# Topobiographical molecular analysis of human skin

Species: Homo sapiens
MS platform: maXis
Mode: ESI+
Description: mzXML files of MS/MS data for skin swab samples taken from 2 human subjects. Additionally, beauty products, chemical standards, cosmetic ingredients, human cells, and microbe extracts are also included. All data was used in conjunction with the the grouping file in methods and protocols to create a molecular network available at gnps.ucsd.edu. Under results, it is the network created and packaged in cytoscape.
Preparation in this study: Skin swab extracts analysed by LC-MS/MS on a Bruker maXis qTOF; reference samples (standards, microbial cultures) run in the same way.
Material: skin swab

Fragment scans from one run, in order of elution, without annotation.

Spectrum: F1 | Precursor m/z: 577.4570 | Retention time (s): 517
peak_mz	height [%]
577.4489	100
572.4932	2
572.4194	2
571.9139	6
571.4155	6
571.3616	2
570.9476	3
570.4404	2
569.9332	14
569.4346	20
568.9337	34
447.2857	2
356.7848	5
330.2501	2
309.2275	2
298.7395	5
291.2209	3
290.2231	2
289.2339	3
269.7156	2
250.2027	2
249.2064	3
243.1759	2
233.1745	6
231.1930	11
175.1330	3
174.1553	2
173.1527	12
141.1108	2
117.0906	7
115.1120	6

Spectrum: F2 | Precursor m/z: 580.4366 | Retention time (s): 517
peak_mz	height [%]
580.4283	79
578.6145	4
578.4494	35
577.9490	100
577.4465	70
572.4180	4
571.9143	12
571.4148	13
570.4380	6
569.9381	16
569.4344	27
568.9335	37
429.2903	6
371.2378	4
328.2622	4
327.7607	4
301.2161	5
299.2420	7
298.7369	9
291.2167	6
289.2418	4
272.1958	5
270.2229	6
269.7202	4
241.1969	6
235.1770	4
234.1762	5
231.1976	7
214.1566	13
176.1360	4
175.1308	5
174.1559	4
173.1529	19
157.1236	4
117.0913	13
115.1130	5

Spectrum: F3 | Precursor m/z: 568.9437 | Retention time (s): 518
peak_mz	height [%]
567.4144	11
541.4071	12
430.9164	12
427.2959	13
405.3212	14
371.2397	11
365.2955	14
357.2798	13
356.7808	54
347.2834	24
328.2671	14
327.7643	23
301.7183	16
301.2177	16
299.2352	19
298.7370	35
291.2195	13
289.2376	13
272.1978	15
270.2202	35
269.7194	49
251.1830	17
241.2023	18
233.1730	42
231.1971	47
214.1551	28
185.1305	17
175.1338	43
174.1580	16
173.1537	100
159.1372	10
117.0908	43
115.1118	65

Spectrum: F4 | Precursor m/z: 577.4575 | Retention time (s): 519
peak_mz	height [%]
572.4154	7
571.9127	20
571.4107	25
570.4401	5
569.9390	24
569.4368	59
568.9352	100
405.3197	3
356.7813	6
347.2814	4
327.7594	9
301.2180	3
299.2391	3
298.7406	9
291.2155	2
289.2366	7
272.1983	6
270.2201	4
269.7193	14
243.1748	5
233.1748	9
231.1960	11
214.1547	5
175.1335	5
174.1566	3
173.1536	34
117.0908	11
115.1122	16

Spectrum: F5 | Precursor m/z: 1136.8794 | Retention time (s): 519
peak_mz	height [%]
1120.8307	28
1119.8193	57
890.7919	51
786.0245	40
756.5413	40
641.1943	43
542.9166	40
374.7817	45
372.8059	51
347.2757	40
289.2392	28
274.1671	45
269.8650	49
249.2113	49
231.2019	34
173.1552	100
117.0885	53
116.1134	51
115.1141	38

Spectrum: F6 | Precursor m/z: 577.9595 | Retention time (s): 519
peak_mz	height [%]
572.4178	6
571.9121	20
571.4121	27
570.4379	5
569.9395	27
569.4370	64
568.9349	100
405.3202	3
369.2628	3
356.7821	6
347.2824	4
330.2395	4
328.2627	3
327.7613	9
301.2180	4
299.2420	6
298.7404	14
291.2174	5
289.2384	8
272.1991	7
270.2205	5
269.7197	14
243.1762	6
233.1747	9
231.1954	11
214.1558	5
175.1322	9
174.1549	5
173.1535	33
117.0916	18
115.1117	23

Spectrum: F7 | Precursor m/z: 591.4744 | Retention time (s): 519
peak_mz	height [%]
589.4131	66
588.9095	70
588.4117	49
587.9120	59
583.4478	80
582.9487	100
580.4061	47
579.3924	48
569.4482	29
533.3926	27
526.0849	24
525.4148	29
437.2833	31
409.3005	25
397.7786	33
347.2790	29
335.7673	27
310.2072	28
289.2385	47
280.1845	30
276.9128	27
252.8737	25
236.9212	25
209.0171	29
174.1533	30
141.1133	33
121.1018	29
117.0894	25
116.1199	27
115.1102	45

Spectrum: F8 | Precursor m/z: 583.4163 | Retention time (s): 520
peak_mz	height [%]
581.4289	26
580.9280	71
580.4269	100
579.9240	61
572.4171	10
571.9136	13
571.4097	9
487.3223	3
429.2806	2
369.2618	3
330.7377	3
330.2372	2
301.7206	3
301.2187	5
289.2401	3
272.6971	3
272.1986	11
255.1557	2
243.1770	8
232.1978	2
231.1969	5
214.1547	9
185.1357	3
174.1591	3
173.1539	11
117.0907	3
115.1112	4

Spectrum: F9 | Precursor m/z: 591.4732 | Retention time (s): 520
peak_mz	height [%]
589.9125	22
589.4094	55
589.3730	28
589.0535	33
588.9118	91
588.4119	100
587.9110	35
583.9412	32
583.4553	48
583.0735	23
582.9496	70
580.3960	31
579.8948	22
579.3997	27
569.4417	52
527.4352	22
463.3451	21
365.1336	27
347.2778	27
333.1892	25
266.8555	22
249.1581	27
233.1732	26
184.8934	23
176.0667	25
173.1553	25
117.0939	42
115.1121	26

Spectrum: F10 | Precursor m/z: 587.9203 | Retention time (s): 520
peak_mz	height [%]
587.9123	100
584.9089	6
584.4059	11
583.9045	10
582.9476	11
580.9017	6
580.4055	10
579.9000	27
579.3951	25
578.5791	7
576.2204	7
540.4037	7
523.7888	6
493.8083	7
425.1918	6
388.2874	6
365.1246	7
347.2693	6
309.2030	7
280.1841	7
251.0698	6
247.0617	6
231.1963	9
215.1462	7
173.1516	10
158.9581	6
116.1147	6
115.1125	9
107.9664	6

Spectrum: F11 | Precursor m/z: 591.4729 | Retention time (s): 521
peak_mz	height [%]
589.4121	36
589.3705	10
588.9139	25
588.4161	100
587.9119	26
583.9540	19
583.4515	54
583.1639	10
582.9466	60
580.4078	16
579.9038	17
569.9501	11
497.3705	11
338.8741	11
338.7350	12
309.1989	12
281.6868	11
255.2119	10
233.1929	10
232.1921	11
231.1926	30
201.0432	11
173.1520	35
115.1136	19

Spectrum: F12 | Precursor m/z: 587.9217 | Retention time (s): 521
peak_mz	height [%]
584.7590	20
584.4107	35
583.9078	18
583.4548	49
582.9460	100
582.4040	21
580.3998	55
579.9008	75
579.3912	18
568.9359	26
387.2338	20
365.1538	21
338.2156	21
335.2204	18
313.2402	38
309.7025	20
309.2054	19
301.2208	18
298.7431	18
280.1851	22
253.0462	19
215.1576	18
173.1527	50
115.1135	21

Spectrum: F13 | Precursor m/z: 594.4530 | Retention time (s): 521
peak_mz	height [%]
592.4664	32
592.3979	7
591.9624	100
591.8977	18
591.5735	6
591.4620	54
591.3936	12
590.8951	9
590.3926	7
584.9417	6
584.4731	6
583.9453	9
572.3924	6
571.5295	6
569.4851	6
550.7866	5
487.8130	6
382.2811	5
299.2916	5
291.2161	6
269.7208	5
268.1851	7
260.1618	5
253.1674	6
251.1752	5
233.1838	6
231.1943	10
190.1310	6
182.1004	6
174.1564	6
173.1533	16
141.1177	6
136.0740	6
117.0889	7
115.1092	15
111.0809	7

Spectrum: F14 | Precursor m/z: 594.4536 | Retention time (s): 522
peak_mz	height [%]
592.4653	39
592.3962	7
591.9625	100
591.8820	11
591.4613	60
591.3920	14
591.2480	6
590.8894	10
584.4456	9
583.9559	9
583.7306	5
583.4551	11
572.3972	4
569.4379	5
569.4076	5
568.9318	10
554.4274	5
546.0795	5
537.2279	4
515.0657	5
511.8611	5
465.4738	5
347.2885	4
313.7639	5
299.2400	5
289.2354	9
265.9563	4
250.1534	5
231.1926	7
199.1718	6
177.1497	6
174.1556	5
173.1557	15
133.0872	4
115.1124	12
101.0908	5

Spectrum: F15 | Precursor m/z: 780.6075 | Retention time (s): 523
peak_mz	height [%]
772.6582	47
772.5477	51
769.4783	53
738.4988	51
731.8145	45
598.4536	45
582.4061	47
477.8179	43
468.3349	47
389.2473	43
378.0016	47
366.1338	45
365.1387	81
341.9039	49
337.1090	83
333.1016	47
311.1317	47
291.2040	43
269.8710	53
263.2010	43
247.1895	43
231.1916	94
173.1527	100
151.1039	45
117.0905	49
115.1102	47
115.0744	47
99.0799	45

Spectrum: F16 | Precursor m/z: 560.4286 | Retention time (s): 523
peak_mz	height [%]
558.8914	9
558.3951	22
558.2405	7
557.8951	39
541.4016	8
523.3791	10
465.3468	13
416.8064	9
407.3033	18
367.2635	6
349.2593	14
324.2785	7
309.2265	9
292.2235	7
291.2148	44
290.2370	7
273.6996	7
271.1532	11
261.7068	7
250.1651	8
234.1783	11
233.2145	7
233.1746	50
232.1885	12
231.1952	48
203.1644	7
176.1362	9
175.1332	71
174.1576	14
173.1539	100
118.0923	7
117.0912	56
116.1171	12
115.1108	60
115.0770	12
101.0960	7

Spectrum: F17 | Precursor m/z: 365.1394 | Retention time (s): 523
peak_mz	height [%]
365.1358	100
243.1056	3
226.9540	3
158.9656	3
133.0897	3

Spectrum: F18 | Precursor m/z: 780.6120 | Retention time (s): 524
peak_mz	height [%]
778.0457	32
775.2200	38
772.5667	33
772.1342	36
772.0704	32
696.4602	30
680.4301	32
618.8978	33
566.3351	47
521.2256	35
467.2562	30
465.3650	35
445.3108	38
406.3493	30
381.3259	35
365.2932	32
365.1405	53
337.1039	71
287.1322	32
283.2510	32
265.9533	33
213.1533	32
175.1378	29
173.1526	100
159.1395	36
117.0913	52
115.1144	73

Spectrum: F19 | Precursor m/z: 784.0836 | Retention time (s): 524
peak_mz	height [%]
782.0920	42
781.5924	98
781.5162	18
781.2822	11
781.0916	99
780.7177	10
780.5934	100
777.8627	11
773.0803	14
772.0668	12
771.0242	10
738.5592	10
686.0217	10
591.3890	12
582.9102	10
581.3896	10
504.8793	11
429.2836	11
424.3285	10
370.9003	10
367.1375	12
366.1378	20
365.1361	30
349.2702	10
269.7179	13
253.2341	11
252.1848	13
233.1719	15
231.1888	13
227.2027	21
206.1411	11
175.1324	19
173.1518	29
117.0909	10
115.1114	10

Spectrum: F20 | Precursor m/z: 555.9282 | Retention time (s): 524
peak_mz	height [%]
555.9202	100
554.4261	13
554.4125	35
554.3531	16
553.8898	10
553.3706	16
552.5477	18
549.3791	11
543.6993	12
511.9082	13
497.1140	11
491.9059	11
491.7031	15
452.8644	14
421.8928	12
407.3036	16
405.3079	11
384.3329	16
365.1298	11
355.8402	11
349.2581	9
342.7724	11
289.2292	9
287.1053	12
243.1740	12
239.0988	14
234.1762	15
233.1705	18
175.1306	22
173.1536	12
117.0898	43
115.0771	11

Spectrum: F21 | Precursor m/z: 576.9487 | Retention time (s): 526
peak_mz	height [%]
575.1169	10
572.4241	11
571.9146	24
571.4133	30
569.9359	22
569.4358	74
568.9316	100
487.3300	10
482.3634	8
388.2794	11
357.2816	9
347.2778	9
327.7568	9
301.2139	17
298.7436	16
291.2115	8
289.2353	11
269.7200	14
233.1737	28
231.1940	26
176.1354	9
173.1541	50
117.0902	20
115.1118	37
115.0766	11

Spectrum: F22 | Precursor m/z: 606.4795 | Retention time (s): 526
peak_mz	height [%]
604.3995	23
603.4279	42
601.9122	29
600.9761	24
600.9273	41
598.9543	47
598.4563	100
597.9550	87
586.7949	23
572.4071	23
564.4722	26
546.3726	26
542.3555	23
521.2112	34
504.0529	26
487.9539	28
483.3841	28
391.9037	22
371.1605	22
365.1030	24
357.7628	22
356.7800	30
352.2227	24
336.2881	27
330.7511	29
298.7385	26
285.7794	23
268.8141	23
251.1502	24
231.1997	63
227.2013	36
175.1287	30
173.1517	43
141.1154	28
117.0923	52
115.1113	98

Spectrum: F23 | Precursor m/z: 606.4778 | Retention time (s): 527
peak_mz	height [%]
600.9359	28
600.4343	32
598.9527	68
598.4545	100
597.9490	79
541.9156	21
522.2216	24
490.2578	21
443.8343	21
414.8249	22
369.2669	23
347.2812	20
331.2357	20
327.7633	20
299.2470	24
298.7397	36
290.2431	19
270.2240	23
263.1592	21
241.2091	20
233.1745	40
231.1964	30
214.1556	19
212.1732	22
201.1195	23
175.1365	33
173.1551	64
156.0089	19
117.0836	21
116.1133	20
115.1098	33

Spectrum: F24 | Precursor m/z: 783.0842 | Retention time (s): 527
peak_mz	height [%]
783.0729	73
781.0991	73
780.5930	100
780.0886	10
693.9121	6
679.4707	7
657.5013	6
611.8987	6
466.3682	7
429.2807	7
423.3352	7
366.1431	12
365.1336	19
308.2559	8
298.7451	7
289.2396	7
253.1833	7
233.1783	10
231.1966	7
175.1276	9
173.1563	15
117.0916	12
115.1128	11
115.0754	6
101.0572	6

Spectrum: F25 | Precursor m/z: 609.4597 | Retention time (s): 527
peak_mz	height [%]
607.4714	82
606.9709	80
606.4698	100
600.9202	16
600.4341	18
599.4389	12
598.9572	19
598.4540	36
598.1086	11
597.9529	65
589.9680	11
563.3862	17
415.3394	13
401.2433	11
359.7661	12
356.7921	14
327.7604	11
299.2299	10
291.2228	12
269.7189	22
261.7131	11
243.1840	11
173.1544	28
118.0947	11
115.1108	14
112.8946	12

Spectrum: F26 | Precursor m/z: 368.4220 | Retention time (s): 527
peak_mz	height [%]
368.4255	100
366.1380	13
325.3353	3
268.2685	2
243.1025	2
122.1102	3

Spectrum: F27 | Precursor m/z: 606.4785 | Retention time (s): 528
peak_mz	height [%]
602.7723	7
600.9409	7
600.4373	25
599.6754	6
599.4651	12
598.9572	27
598.4545	53
597.9519	100
565.3369	6
511.3817	6
483.3680	6
429.9344	6
365.7814	6
356.7734	9
327.7561	26
308.2536	6
299.2368	8
289.2386	14
277.2136	6
269.7153	14
251.1848	9
235.1646	7
231.1952	13
175.1328	13
174.1547	9
173.1533	24
117.0900	14
116.1161	6
115.1123	8

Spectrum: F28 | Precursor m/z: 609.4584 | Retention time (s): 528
peak_mz	height [%]
607.4690	41
607.4022	5
606.9695	100
606.4674	72
601.4336	5
600.4388	10
599.4565	8
598.9586	10
598.4562	27
597.9574	19
504.3609	4
445.3085	5
401.2154	6
348.2786	6
330.2306	5
299.2492	7
298.7380	10
289.2392	4
270.2304	4
241.1941	8
233.1717	9
231.1928	21
214.1528	8
173.1527	19
117.0912	7
115.1106	10

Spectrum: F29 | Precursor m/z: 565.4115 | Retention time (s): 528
peak_mz	height [%]
565.4060	61
563.4230	35
562.9273	73
562.4213	100
561.8677	7
556.3815	7
554.9100	12
553.9146	14
539.8997	8
524.8036	7
486.3761	11
485.3828	38
477.7834	7
414.8371	10
347.2813	7
327.7712	7
298.7349	8
289.2331	13
279.1800	7
272.2016	11
269.7131	8
265.9532	7
258.1584	9
255.0596	8
243.1769	7
231.1989	17
230.9156	8
219.0421	8
214.1586	9
185.1366	8
173.1547	28
147.0454	7
134.1122	7
115.1087	7

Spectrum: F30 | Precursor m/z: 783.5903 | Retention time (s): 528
peak_mz	height [%]
782.0862	25
781.7485	5
781.5922	52
781.2101	5
781.0974	100
780.5908	81
773.6083	8
773.0698	10
772.5830	11
763.3912	6
749.5132	6
727.4382	5
601.4370	6
485.3486	7
482.3816	5
454.3461	5
389.2515	5
381.2675	5
366.1368	8
365.1364	9
349.2663	6
301.2107	6
263.0915	6
251.1785	5
234.1785	8
233.1709	11
173.1525	18
133.0873	5
118.0969	6
117.0904	8
115.1114	9
101.0648	6
